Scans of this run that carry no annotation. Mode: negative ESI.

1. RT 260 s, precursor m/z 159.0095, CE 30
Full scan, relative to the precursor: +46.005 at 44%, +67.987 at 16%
57.033	22;
75.007	21;
90.026	22;
97.064	100;
100.008	94;
101.004	203;
102.988	27;
113.060	22;
114.987	45;
130.982	133;
159.010	1000

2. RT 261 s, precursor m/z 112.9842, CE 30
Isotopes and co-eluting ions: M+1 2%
68.994	1000

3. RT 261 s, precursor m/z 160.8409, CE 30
57.033	34;
59.012	45;
72.992	57;
96.108	21;
99.043	43;
100.007	101;
101.004	487;
116.927	33;
132.980	27;
141.867	41;
157.862	29;
158.845	24;
160.840	1000

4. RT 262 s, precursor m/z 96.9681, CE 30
78.957	1000;
79.956	42

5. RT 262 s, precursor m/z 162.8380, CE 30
72.967	27;
87.005	35;
101.004	61;
103.020	37;
117.998	28;
118.991	164;
123.845	22;
133.029	43;
147.045	39;
160.840	21;
161.026	24;
162.838	1000

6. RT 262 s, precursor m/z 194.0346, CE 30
89.003	61;
130.991	81;
160.840	1000

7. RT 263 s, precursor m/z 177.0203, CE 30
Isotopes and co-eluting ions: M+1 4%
78.957	454;
100.008	119;
101.004	1000;
131.014	70;
141.867	162;
146.026	253;
158.925	175;
175.004	196

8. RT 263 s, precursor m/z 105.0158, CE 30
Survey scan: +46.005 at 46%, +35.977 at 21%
71.000	779;
72.992	586;
93.087	281;
105.018	1000

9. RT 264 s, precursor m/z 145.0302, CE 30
69.841	81;
71.692	129;
87.024	297;
92.348	90;
101.004	256;
121.412	88;
121.535	71;
140.561	73;
145.030	1000

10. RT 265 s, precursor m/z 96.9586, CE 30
78.957	860;
96.958	1000

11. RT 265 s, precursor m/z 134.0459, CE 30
52.495	91;
60.633	81;
67.486	85;
71.254	199;
85.411	77;
96.516	80;
106.796	83;
107.035	114;
134.047	1000

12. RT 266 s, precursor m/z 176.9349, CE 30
78.957	394;
92.994	53;
100.008	134;
101.004	1000;
113.001	48;
131.014	70;
141.867	162;
146.026	215;
158.925	147;
175.004	198;
176.935	232

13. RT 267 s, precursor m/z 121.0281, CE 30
52.129	40;
71.703	49;
73.198	44;
104.638	47;
118.335	36;
121.028	1000

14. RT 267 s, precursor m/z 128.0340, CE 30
71.599	634;
128.034	1000

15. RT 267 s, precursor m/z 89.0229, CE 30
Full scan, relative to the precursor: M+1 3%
59.012	30;
60.992	24;
71.012	33;
78.999	22;
89.023	1000

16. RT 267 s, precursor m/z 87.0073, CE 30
58.425	199;
72.963	256;
78.494	208;
80.602	227;
82.018	220;
87.007	1000

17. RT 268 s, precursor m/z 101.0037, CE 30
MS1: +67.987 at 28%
72.203	87;
74.731	64;
77.519	76;
87.478	56;
101.004	1000

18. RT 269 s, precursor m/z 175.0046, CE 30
100.007	188;
101.004	360;
118.965	80;
130.943	90;
145.028	100;
146.026	224;
146.959	1000

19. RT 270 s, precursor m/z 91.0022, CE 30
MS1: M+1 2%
54.742	320;
70.803	1000;
79.798	309;
81.257	319

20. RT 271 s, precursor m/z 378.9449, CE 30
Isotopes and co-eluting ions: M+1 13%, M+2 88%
120.901	90;
160.841	80;
204.924	42;
212.905	40;
269.019	50;
271.014	1000;
272.017	65;
306.990	996;
307.997	59

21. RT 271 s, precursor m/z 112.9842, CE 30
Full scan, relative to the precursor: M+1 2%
68.994	1000;
112.984	62

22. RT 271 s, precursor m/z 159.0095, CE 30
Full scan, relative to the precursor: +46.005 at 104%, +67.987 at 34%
57.033	38;
70.028	20;
70.884	66;
97.064	88;
100.008	83;
101.004	211;
114.987	29;
130.983	123;
159.010	1000

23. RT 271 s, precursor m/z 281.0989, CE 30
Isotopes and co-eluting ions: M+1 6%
61.987	1000;
237.121	57;
244.098	121;
263.104	45

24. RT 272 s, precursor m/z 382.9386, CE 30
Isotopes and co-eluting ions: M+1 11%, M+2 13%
78.958	42;
120.901	54;
122.898	58;
164.835	111;
271.013	1000;
272.019	278;
306.989	414;
307.997	189;
308.988	782;
309.991	135

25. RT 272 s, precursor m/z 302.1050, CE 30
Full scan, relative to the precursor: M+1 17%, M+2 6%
75.007	305;
88.039	99;
146.081	49;
199.987	112;
218.104	120;
225.093	155;
226.089	1000;
227.092	50;
299.011	45

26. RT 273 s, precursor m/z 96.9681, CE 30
78.957	1000;
79.956	44

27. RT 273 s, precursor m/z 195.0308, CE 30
89.003	41;
130.991	47;
160.840	1000

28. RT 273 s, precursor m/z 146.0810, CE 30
54.905	531;
101.004	630;
102.948	1000

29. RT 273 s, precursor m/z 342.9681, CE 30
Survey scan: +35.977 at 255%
120.901	189;
204.924	41;
241.006	46;
269.019	51;
271.013	1000;
272.020	119;
300.123	49;
306.989	394;
307.997	65

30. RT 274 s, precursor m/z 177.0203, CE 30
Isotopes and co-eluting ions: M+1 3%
78.957	411;
92.995	53;
100.008	103;
101.004	1000;
113.000	53;
131.015	66;
141.867	51;
146.026	176;
158.925	151;
175.004	188

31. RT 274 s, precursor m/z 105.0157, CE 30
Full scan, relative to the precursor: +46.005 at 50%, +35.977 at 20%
71.907	456;
72.992	785;
105.018	1000

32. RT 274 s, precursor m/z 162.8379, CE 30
58.993	23;
87.005	40;
96.112	22;
101.004	69;
102.023	23;
103.020	49;
103.986	25;
118.991	182;
133.029	36;
147.044	25;
157.862	26;
162.838	1000

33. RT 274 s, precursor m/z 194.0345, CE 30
60.012	109;
61.009	312;
66.033	104;
72.963	74;
75.007	60;
88.007	211;
89.003	785;
90.932	98;
92.928	198;
116.002	96;
116.998	298;
118.030	103;
119.015	75;
130.991	613;
146.026	184;
147.010	119;
158.845	1000;
162.838	142;
164.035	109;
190.999	294;
192.020	88;
194.034	78

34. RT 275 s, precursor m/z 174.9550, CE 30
100.008	178;
101.004	357;
118.965	100;
131.015	74;
145.030	108;
146.026	172;
146.961	1000

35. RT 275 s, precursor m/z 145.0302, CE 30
69.401	87;
87.024	186;
101.004	234;
110.163	74;
112.210	94;
135.672	81;
145.030	1000

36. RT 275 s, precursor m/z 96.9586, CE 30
78.957	879;
79.956	44;
96.958	1000

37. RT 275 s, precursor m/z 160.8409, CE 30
57.033	26;
59.012	51;
72.992	39;
87.007	30;
99.043	58;
100.008	93;
101.004	421;
116.927	40;
125.872	29;
132.980	38;
158.843	25;
160.840	1000

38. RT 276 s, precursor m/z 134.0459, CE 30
59.037	83;
99.091	79;
105.105	75;
107.035	173;
108.046	79;
134.047	1000

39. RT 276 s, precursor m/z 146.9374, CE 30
54.820	406;
60.227	428;
71.660	1000;
87.924	554;
92.776	565;
102.947	956;
110.753	503

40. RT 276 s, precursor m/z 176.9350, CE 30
78.957	366;
100.008	149;
101.003	1000;
113.001	53;
131.015	47;
141.867	115;
146.026	217;
158.925	140;
175.004	190;
176.935	218

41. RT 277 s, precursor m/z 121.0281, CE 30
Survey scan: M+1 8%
71.706	79;
76.695	36;
87.356	37;
104.816	35;
121.028	1000

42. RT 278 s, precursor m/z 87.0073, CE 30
72.966	614;
74.303	473;
81.076	521;
81.571	454;
87.007	1000

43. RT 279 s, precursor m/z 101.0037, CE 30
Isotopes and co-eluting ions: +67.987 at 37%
56.149	77;
58.138	84;
61.748	79;
63.499	78;
72.204	94;
72.489	87;
73.356	77;
82.432	77;
93.453	76;
94.885	98;
96.836	72;
98.758	78;
101.004	1000

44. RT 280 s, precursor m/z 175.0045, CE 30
100.008	188;
101.004	274;
118.965	76;
130.943	76;
145.030	60;
146.026	175;
146.961	1000

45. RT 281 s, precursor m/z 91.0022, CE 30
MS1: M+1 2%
57.032	733;
62.028	872;
66.996	850;
71.893	1000;
73.099	923;
76.900	957

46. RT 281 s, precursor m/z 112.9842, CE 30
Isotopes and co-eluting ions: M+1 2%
68.994	1000;
112.985	74

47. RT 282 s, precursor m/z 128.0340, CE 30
56.399	378;
57.707	407;
70.974	358;
119.702	372;
128.034	1000

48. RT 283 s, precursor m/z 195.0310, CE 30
89.003	76;
116.999	41;
130.991	75;
160.840	1000

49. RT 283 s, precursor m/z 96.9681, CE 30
78.957	1000

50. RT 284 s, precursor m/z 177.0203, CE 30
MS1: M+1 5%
78.957	392;
92.994	41;
100.008	107;
101.004	1000;
113.001	47;
131.015	68;
141.867	146;
146.026	166;
158.925	145;
175.004	177

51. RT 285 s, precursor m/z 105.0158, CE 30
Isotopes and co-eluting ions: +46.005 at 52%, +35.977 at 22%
56.897	246;
71.904	330;
72.992	542;
105.018	1000

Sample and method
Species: Homo sapiens
Mass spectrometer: Agilent 6545 QTOF
Sample: strain: MDA-MB-231; extract: 80% methanol; material: breast cancer cells; genotype: KDM2B knockdown (shKDM2B); chromatography: Reversed phase; Agilent InfityLab Poroshell 120 SB-C18 (100 x 2.1mm, 2.7um)
Study: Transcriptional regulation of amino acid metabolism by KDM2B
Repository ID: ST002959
